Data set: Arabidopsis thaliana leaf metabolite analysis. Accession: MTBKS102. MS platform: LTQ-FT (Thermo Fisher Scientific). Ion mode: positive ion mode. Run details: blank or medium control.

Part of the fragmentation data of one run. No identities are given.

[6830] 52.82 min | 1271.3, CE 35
```text
• 810.8 / 100
• 811.4 / 81
• 812.0 / 37
• 953.3 / 9
• 1223.0 / 6
• 1232.9 / 6
• 829.6 / 6
• 1233.9 / 5
• 969.3 / 5
• 813.2 / 5
• 680.4 / 4
• 694.2 / 4
• 1223.9 / 4
• 830.8 / 4
• 1102.9 / 4
• 693.0 / 4
• 737.4 / 4
• 1246.3 / 4
```

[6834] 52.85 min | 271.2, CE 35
```text
• 242.0 / 100
• 271.3 / 55
• 203.9 / 49
• 206.1 / 28
• 243.0 / 15
• 158.1 / 13
• 244.1 / 11
• 177.3 / 10
• 229.3 / 9
• 209.2 / 6
• 216.3 / 5
• 176.1 / 4
• 225.2 / 4
• 166.3 / 4
• 205.1 / 4
• 227.0 / 4
• 168.0 / 3
```

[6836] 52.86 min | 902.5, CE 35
```text
• 883.3 / 100
• 882.5 / 74
• 885.1 / 52
• 647.3 / 45
• 884.1 / 45
• 856.4 / 44
• 721.4 / 42
• 617.2 / 39
• 864.3 / 39
• 645.2 / 39
• 855.5 / 37
• 833.4 / 37
• 877.8 / 32
• 881.3 / 32
• 851.5 / 31
• 854.7 / 31
• 659.6 / 29
• 842.4 / 28
```

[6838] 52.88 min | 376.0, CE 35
```text
• 308.0 / 100
• 309.0 / 14
```

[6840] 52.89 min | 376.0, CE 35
```text
• 308.0 / 100
• 309.0 / 10
```

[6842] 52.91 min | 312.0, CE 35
```text
• 284.0 / 100
• 246.0 / 80
• 269.9 / 67
• 247.1 / 43
• 283.0 / 42
• 248.0 / 36
• 269.1 / 24
• 204.0 / 23
• 282.1 / 17
• 245.0 / 16
• 211.2 / 11
• 267.9 / 11
• 206.0 / 11
• 177.1 / 11
• 285.1 / 10
• 249.1 / 10
• 209.2 / 9
• 210.1 / 8
```

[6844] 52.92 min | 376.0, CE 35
```text
• 307.9 / 100
• 309.0 / 12
```

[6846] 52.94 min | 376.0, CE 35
```text
• 307.9 / 100
• 308.9 / 11
```

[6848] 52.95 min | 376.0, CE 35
```text
• 307.9 / 100
• 308.9 / 13
```

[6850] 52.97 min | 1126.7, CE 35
```text
• 1066.6 / 100
• 1067.6 / 32
• 1106.6 / 24
• 1107.7 / 8
• 1068.7 / 6
• 995.6 / 6
• 1096.6 / 4
• 1038.6 / 3
```

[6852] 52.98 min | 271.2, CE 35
```text
• 241.9 / 100
• 271.3 / 83
• 206.0 / 33
• 244.2 / 31
• 204.0 / 30
• 243.0 / 23
• 227.9 / 22
• 253.1 / 19
• 207.1 / 16
• 168.0 / 14
• 251.1 / 13
• 236.2 / 11
• 166.1 / 11
• 176.3 / 8
• 229.3 / 8
• 216.1 / 8
• 254.2 / 7
• 256.1 / 6
```

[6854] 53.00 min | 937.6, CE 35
```text
• 681.3 / 100
• 659.4 / 42
• 682.3 / 34
• 660.4 / 11
• 775.5 / 8
• 519.3 / 7
• 776.5 / 4
• 497.3 / 4
• 405.2 / 3
```

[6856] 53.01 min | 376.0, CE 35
```text
• 307.9 / 100
• 309.0 / 12
```

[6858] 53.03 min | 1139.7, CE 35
```text
• 1081.6 / 100
• 1082.6 / 62
• 1121.6 / 33
• 1122.6 / 27
• 609.4 / 18
• 1079.7 / 9
• 1121.0 / 7
• 1083.6 / 6
• 1010.5 / 4
• 1119.6 / 3
```

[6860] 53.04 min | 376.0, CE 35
```text
• 307.9 / 100
• 309.0 / 12
```

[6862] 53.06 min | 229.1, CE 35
```text
• 102.3 / 100
• 88.2 / 96
• 212.3 / 94
• 116.2 / 61
• 155.0 / 36
• 171.1 / 29
• 209.3 / 29
• 187.0 / 25
• 202.1 / 24
• 164.1 / 21
• 193.1 / 21
• 174.3 / 20
• 74.4 / 19
• 186.2 / 19
• 130.2 / 18
• 109.2 / 18
• 191.1 / 17
• 158.1 / 16
```

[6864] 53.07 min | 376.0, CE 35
```text
• 308.0 / 100
• 309.1 / 12
```

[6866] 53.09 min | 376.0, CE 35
```text
• 308.0 / 100
• 309.1 / 10
```

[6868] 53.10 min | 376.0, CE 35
```text
• 307.9 / 100
• 308.9 / 12
```

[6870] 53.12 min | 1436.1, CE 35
```text
• 1387.4 / 100
• 1397.2 / 91
• 1389.1 / 84
• 1388.1 / 81
• 1399.1 / 75
• 1200.2 / 73
• 1398.0 / 71
• 1276.2 / 70
• 1284.5 / 69
• 1415.3 / 66
• 1291.4 / 65
• 1298.9 / 65
• 1396.3 / 62
• 937.6 / 61
• 1265.2 / 60
• 1370.4 / 60
• 1183.4 / 58
• 938.5 / 56
```

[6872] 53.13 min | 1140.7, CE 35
```text
• 1081.6 / 100
• 1082.6 / 63
• 1121.6 / 40
• 609.2 / 34
• 1083.6 / 25
• 1122.6 / 24
• 1123.6 / 11
• 1010.5 / 5
• 1053.6 / 3
```

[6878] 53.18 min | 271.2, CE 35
```text
• 242.0 / 100
• 271.2 / 87
• 204.0 / 62
• 206.0 / 51
• 230.0 / 46
• 250.4 / 36
• 215.2 / 27
• 235.6 / 22
• 253.3 / 18
• 239.3 / 18
• 181.3 / 17
• 229.1 / 17
• 111.3 / 16
• 94.5 / 16
• 214.3 / 15
• 123.0 / 15
• 226.8 / 14
• 244.0 / 13
```

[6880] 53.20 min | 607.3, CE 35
```text
• 395.2 / 100
• 396.2 / 23
• 363.2 / 10
```

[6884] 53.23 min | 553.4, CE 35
```text
• 313.2 / 100
• 319.1 / 18
• 314.1 / 15
• 451.5 / 5
• 541.7 / 5
• 426.2 / 4
• 425.3 / 4
• 519.6 / 3
• 320.1 / 3
• 481.2 / 3
```

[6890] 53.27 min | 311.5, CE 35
```text
• 282.0 / 100
• 246.0 / 87
• 267.9 / 56
• 244.0 / 36
• 204.0 / 33
• 284.0 / 30
• 247.0 / 24
• 269.9 / 19
• 248.1 / 12
• 283.0 / 12
• 177.0 / 12
• 209.1 / 9
• 245.1 / 7
• 202.0 / 7
• 210.1 / 7
• 208.0 / 6
• 269.1 / 6
• 175.1 / 5
```

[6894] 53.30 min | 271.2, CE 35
```text
• 242.0 / 100
• 243.9 / 45
• 264.2 / 37
• 176.1 / 36
• 165.3 / 29
• 206.0 / 26
• 271.2 / 23
• 168.2 / 21
• 204.0 / 19
• 172.1 / 14
• 230.3 / 12
• 242.9 / 12
• 253.1 / 12
• 97.3 / 11
• 227.3 / 11
• 177.0 / 10
• 209.2 / 9
• 89.3 / 9
```

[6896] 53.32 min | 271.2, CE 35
```text
• 271.3 / 100
• 242.0 / 87
• 167.0 / 22
• 206.1 / 21
• 135.2 / 16
• 227.2 / 15
• 169.1 / 14
• 239.7 / 14
• 263.8 / 13
• 262.8 / 12
• 116.2 / 11
• 204.9 / 11
• 168.1 / 9
• 229.2 / 9
• 89.2 / 8
• 215.2 / 8
• 121.3 / 8
• 242.9 / 7
```

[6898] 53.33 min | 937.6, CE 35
```text
• 681.3 / 100
• 659.3 / 38
• 682.3 / 30
• 660.4 / 10
• 519.3 / 8
• 775.6 / 8
• 497.3 / 4
• 776.5 / 4
```

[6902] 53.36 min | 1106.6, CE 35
```text
• 1077.7 / 100
• 1078.6 / 70
• 948.6 / 46
• 994.5 / 41
• 863.4 / 40
• 1079.6 / 33
• 949.6 / 27
• 995.6 / 26
• 749.4 / 22
• 864.5 / 19
• 896.5 / 19
• 722.4 / 14
• 897.5 / 14
• 996.6 / 13
• 750.4 / 13
• 819.5 / 12
• 1061.7 / 11
• 768.5 / 11
```

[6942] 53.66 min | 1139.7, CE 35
```text
• 1081.5 / 100
• 1082.6 / 54
• 1121.7 / 33
• 1122.6 / 25
• 609.2 / 12
• 1079.7 / 9
• 1121.0 / 6
• 1053.5 / 4
• 1010.6 / 4
• 1083.7 / 4
• 1119.6 / 3
```

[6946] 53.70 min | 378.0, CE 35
```text
• 309.9 / 100
• 309.0 / 16
• 308.0 / 14
• 311.0 / 12
```

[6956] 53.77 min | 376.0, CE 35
```text
• 307.9 / 100
• 309.0 / 12
```

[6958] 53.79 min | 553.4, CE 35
```text
• 313.1 / 100
• 319.2 / 32
• 314.3 / 16
• 538.2 / 7
• 542.1 / 6
• 425.9 / 5
• 320.1 / 4
```

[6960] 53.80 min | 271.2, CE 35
```text
• 242.0 / 100
• 271.1 / 86
• 204.2 / 52
• 165.0 / 43
• 178.2 / 20
• 168.3 / 19
• 252.5 / 17
• 227.0 / 16
• 231.0 / 15
• 229.2 / 15
• 226.1 / 14
• 89.3 / 14
• 168.9 / 11
• 104.3 / 11
• 131.2 / 11
• 158.9 / 10
• 224.2 / 10
• 162.3 / 9
```

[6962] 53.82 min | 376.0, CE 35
```text
• 307.9 / 100
• 308.9 / 13
```

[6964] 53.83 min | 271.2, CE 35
```text
• 271.4 / 100
• 242.1 / 97
• 204.1 / 38
• 264.3 / 22
• 250.8 / 18
• 165.2 / 15
• 230.1 / 14
• 183.2 / 13
• 213.3 / 10
• 248.8 / 10
• 243.2 / 9
• 254.2 / 9
• 178.1 / 9
• 205.9 / 9
• 226.0 / 7
• 209.1 / 6
• 171.2 / 6
• 199.9 / 6
```

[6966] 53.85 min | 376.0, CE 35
```text
• 307.9 / 100
• 309.0 / 13
```

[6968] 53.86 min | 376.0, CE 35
```text
• 307.9 / 100
• 309.0 / 12
```

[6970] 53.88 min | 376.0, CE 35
```text
• 308.0 / 100
• 309.0 / 12
```

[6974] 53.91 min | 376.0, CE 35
```text
• 308.0 / 100
• 309.1 / 11
```

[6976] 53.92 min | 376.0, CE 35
```text
• 307.9 / 100
• 308.9 / 13
```

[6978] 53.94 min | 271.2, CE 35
```text
• 271.2 / 100
• 242.1 / 45
• 205.5 / 32
• 206.1 / 27
• 229.2 / 27
• 244.1 / 16
• 254.3 / 11
• 230.1 / 10
• 252.4 / 10
• 121.3 / 9
• 249.3 / 9
• 204.0 / 8
• 104.3 / 8
• 253.2 / 8
• 199.1 / 8
• 170.9 / 7
• 209.0 / 7
• 192.4 / 6
```

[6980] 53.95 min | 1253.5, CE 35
```text
• 609.2 / 100
• 1149.3 / 4
• 1205.4 / 4
• 1216.5 / 3
• 448.3 / 3
```

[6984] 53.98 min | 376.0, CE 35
```text
• 308.0 / 100
• 308.9 / 13
```

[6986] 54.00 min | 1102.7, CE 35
```text
• 665.3 / 100
• 666.3 / 34
• 1043.4 / 29
• 1083.6 / 23
• 647.3 / 20
• 1044.4 / 18
• 1084.6 / 15
• 892.5 / 14
• 485.3 / 12
• 607.3 / 10
• 486.2 / 9
• 648.3 / 8
• 893.4 / 8
• 834.3 / 6
• 339.1 / 6
• 891.7 / 6
• 632.4 / 4
• 667.4 / 4
```

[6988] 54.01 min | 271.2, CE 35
```text
• 242.1 / 100
• 205.9 / 99
• 271.3 / 47
• 251.4 / 41
• 216.6 / 40
• 229.3 / 27
• 140.1 / 27
• 121.2 / 23
• 231.1 / 23
• 175.8 / 18
• 204.1 / 15
• 243.0 / 14
• 133.6 / 11
• 178.2 / 8
• 213.7 / 6
• 244.0 / 6
• 215.5 / 6
• 253.4 / 5
```

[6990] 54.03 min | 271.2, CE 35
```text
• 271.3 / 100
• 206.1 / 89
• 242.1 / 84
• 242.8 / 73
• 166.2 / 38
• 229.5 / 34
• 243.5 / 33
• 204.3 / 26
• 177.9 / 23
• 138.0 / 23
• 231.0 / 15
• 171.2 / 15
• 170.1 / 14
• 191.2 / 14
• 168.3 / 9
• 176.0 / 9
• 226.3 / 8
• 165.1 / 6
```

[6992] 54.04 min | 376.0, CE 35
```text
• 307.9 / 100
• 309.0 / 12
```

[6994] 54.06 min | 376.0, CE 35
```text
• 307.9 / 100
• 309.0 / 11
```

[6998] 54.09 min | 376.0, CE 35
```text
• 308.0 / 100
• 309.1 / 9
```

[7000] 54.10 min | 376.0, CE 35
```text
• 307.9 / 100
• 309.0 / 11
```

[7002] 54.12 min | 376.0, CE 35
```text
• 308.0 / 100
• 309.0 / 12
```

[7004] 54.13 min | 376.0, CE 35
```text
• 308.0 / 100
• 309.0 / 12
```

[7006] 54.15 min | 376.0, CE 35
```text
• 308.0 / 100
• 309.0 / 10
```

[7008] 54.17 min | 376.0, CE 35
```text
• 307.9 / 100
• 309.0 / 12
```

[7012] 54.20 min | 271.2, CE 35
```text
• 242.0 / 100
• 204.0 / 49
• 271.1 / 44
• 214.4 / 35
• 242.8 / 33
• 168.3 / 25
• 250.2 / 25
• 206.0 / 25
• 230.0 / 20
• 248.0 / 20
• 225.0 / 19
• 249.2 / 19
• 207.2 / 17
• 183.1 / 14
• 244.1 / 13
• 175.9 / 12
• 146.4 / 12
• 196.7 / 10
```

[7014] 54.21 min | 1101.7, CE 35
```text
• 665.3 / 100
• 1043.4 / 35
• 1083.6 / 27
• 647.3 / 23
• 666.3 / 20
• 892.4 / 14
• 1084.6 / 13
• 485.3 / 13
• 486.3 / 10
• 607.3 / 10
• 1082.9 / 7
• 339.2 / 6
• 1044.4 / 6
• 891.4 / 6
• 632.3 / 5
• 648.3 / 4
• 745.4 / 4
• 834.3 / 4
```

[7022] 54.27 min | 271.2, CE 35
```text
• 271.3 / 100
• 242.0 / 81
• 204.1 / 42
• 168.4 / 23
• 227.2 / 17
• 178.1 / 15
• 206.1 / 15
• 157.4 / 10
• 229.3 / 10
• 251.3 / 10
• 177.2 / 9
• 254.4 / 8
• 231.0 / 8
• 167.0 / 8
• 259.0 / 7
• 230.1 / 6
• 214.4 / 6
• 256.2 / 6
```

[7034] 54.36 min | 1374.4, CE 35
```text
• 1326.5 / 100
• 1337.4 / 80
• 1327.3 / 74
• 1336.5 / 72
• 1325.6 / 59
• 967.2 / 50
• 1349.4 / 48
• 1320.9 / 42
• 610.4 / 40
• 1334.1 / 37
• 1176.4 / 34
• 1237.9 / 34
• 1347.6 / 34
• 764.4 / 32
• 1072.4 / 32
• 1328.3 / 31
• 609.4 / 31
• 1269.3 / 30
```

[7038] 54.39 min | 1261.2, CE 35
```text
• 1213.9 / 100
• 1213.1 / 71
• 1223.1 / 62
• 1242.3 / 61
• 1175.6 / 60
• 1241.5 / 58
• 1215.6 / 50
• 609.3 / 44
• 1124.7 / 42
• 1236.3 / 42
• 1214.9 / 40
• 610.3 / 40
• 1240.6 / 39
• 1225.3 / 39
• 954.0 / 37
• 1176.5 / 34
• 611.2 / 33
• 1192.1 / 33
```

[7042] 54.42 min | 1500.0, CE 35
```text
• 1460.8 / 100
• 1451.0 / 90
• 609.3 / 90
• 1452.2 / 84
• 1139.3 / 79
• 1425.0 / 74
• 1430.5 / 67
• 1226.5 / 64
• 1466.3 / 63
• 1419.5 / 59
• 1031.6 / 53
• 1124.6 / 53
• 1343.3 / 52
• 1453.3 / 52
• 1383.2 / 48
• 745.3 / 44
• 1351.3 / 42
• 1001.7 / 42
```

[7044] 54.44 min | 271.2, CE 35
```text
• 242.0 / 100
• 271.1 / 57
• 251.2 / 46
• 205.9 / 40
• 203.9 / 31
• 244.1 / 22
• 228.3 / 17
• 168.0 / 17
• 207.3 / 13
• 249.1 / 12
• 157.0 / 12
• 202.0 / 10
• 224.8 / 9
• 217.4 / 8
• 167.2 / 8
• 169.0 / 7
• 263.0 / 7
• 229.1 / 7
```

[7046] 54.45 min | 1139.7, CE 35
```text
• 1081.5 / 100
• 1082.6 / 61
• 1121.6 / 31
• 1122.6 / 25
• 1079.6 / 9
• 609.3 / 6
• 1010.5 / 3
• 1111.6 / 3
• 1119.6 / 3
• 1083.6 / 3
```

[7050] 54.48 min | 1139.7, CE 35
```text
• 1081.7 / 100
• 1082.6 / 71
• 1121.7 / 45
• 1122.6 / 32
• 1081.1 / 30
• 1079.7 / 9
• 609.2 / 8
• 1121.0 / 7
• 1010.7 / 4
```

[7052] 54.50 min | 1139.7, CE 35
```text
• 1081.6 / 100
• 1082.6 / 57
• 1121.7 / 35
• 1122.6 / 21
• 1079.7 / 10
• 609.3 / 6
• 1121.1 / 6
• 1010.6 / 4
```

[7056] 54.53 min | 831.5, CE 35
```text
• 575.2 / 100
• 659.3 / 55
• 576.3 / 22
• 660.3 / 18
• 669.4 / 11
• 583.4 / 11
• 413.2 / 9
• 820.7 / 8
• 797.6 / 6
• 670.4 / 5
• 709.9 / 4
• 497.3 / 4
• 821.3 / 4
• 710.6 / 4
• 584.3 / 4
```

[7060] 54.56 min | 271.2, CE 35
```text
• 271.2 / 100
• 242.0 / 71
• 206.0 / 23
• 227.2 / 22
• 254.5 / 13
• 250.1 / 11
• 242.9 / 10
• 180.5 / 10
• 245.5 / 9
• 168.1 / 8
• 165.4 / 7
• 204.0 / 7
• 176.3 / 7
• 253.4 / 6
• 252.8 / 6
• 227.8 / 6
• 139.8 / 5
• 163.4 / 5
```

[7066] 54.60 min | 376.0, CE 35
```text
• 307.9 / 100
• 309.0 / 13
```

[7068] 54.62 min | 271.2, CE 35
```text
• 204.1 / 100
• 242.0 / 91
• 227.2 / 19
• 244.0 / 19
• 229.9 / 17
• 245.3 / 16
• 243.2 / 15
• 213.0 / 14
• 205.9 / 13
• 271.1 / 13
• 135.3 / 12
• 228.6 / 11
• 226.2 / 7
• 147.4 / 4
• 165.9 / 3
```

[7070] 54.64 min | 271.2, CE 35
```text
• 242.0 / 100
• 271.3 / 31
• 229.6 / 24
• 206.0 / 17
• 204.0 / 12
• 247.7 / 11
• 236.0 / 11
• 227.4 / 11
• 216.2 / 8
• 147.2 / 8
• 168.1 / 8
• 215.3 / 7
• 166.0 / 7
• 233.2 / 7
• 146.6 / 5
• 176.8 / 4
• 252.1 / 4
• 253.3 / 4
```

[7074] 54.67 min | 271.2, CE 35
```text
• 271.3 / 100
• 206.0 / 22
• 242.1 / 21
• 203.8 / 18
• 229.2 / 13
• 165.8 / 10
• 141.2 / 5
• 197.4 / 4
• 231.0 / 4
• 230.3 / 4
• 143.0 / 3
• 177.1 / 2
• 227.0 / 2
• 224.3 / 1
• 131.3 / 1
• 207.9 / 1
```

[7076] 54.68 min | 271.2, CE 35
```text
• 242.1 / 100
• 271.2 / 63
• 205.9 / 32
• 204.1 / 28
• 226.5 / 23
• 250.4 / 20
• 261.9 / 18
• 229.8 / 17
• 231.3 / 16
• 175.9 / 15
• 243.0 / 14
• 227.6 / 11
• 244.0 / 9
• 215.3 / 6
• 167.2 / 5
• 168.1 / 5
• 116.1 / 5
• 140.3 / 4
```

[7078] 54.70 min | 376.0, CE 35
```text
• 307.9 / 100
• 308.9 / 12
```

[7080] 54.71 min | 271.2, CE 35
```text
• 271.3 / 100
• 242.0 / 25
• 243.2 / 17
• 250.6 / 17
• 172.2 / 11
• 168.2 / 11
• 229.0 / 9
• 254.8 / 8
• 243.9 / 7
• 176.1 / 6
• 206.2 / 6
• 236.2 / 6
• 177.3 / 5
• 253.3 / 5
• 252.5 / 4
• 239.4 / 4
• 204.2 / 3
• 140.0 / 2
```
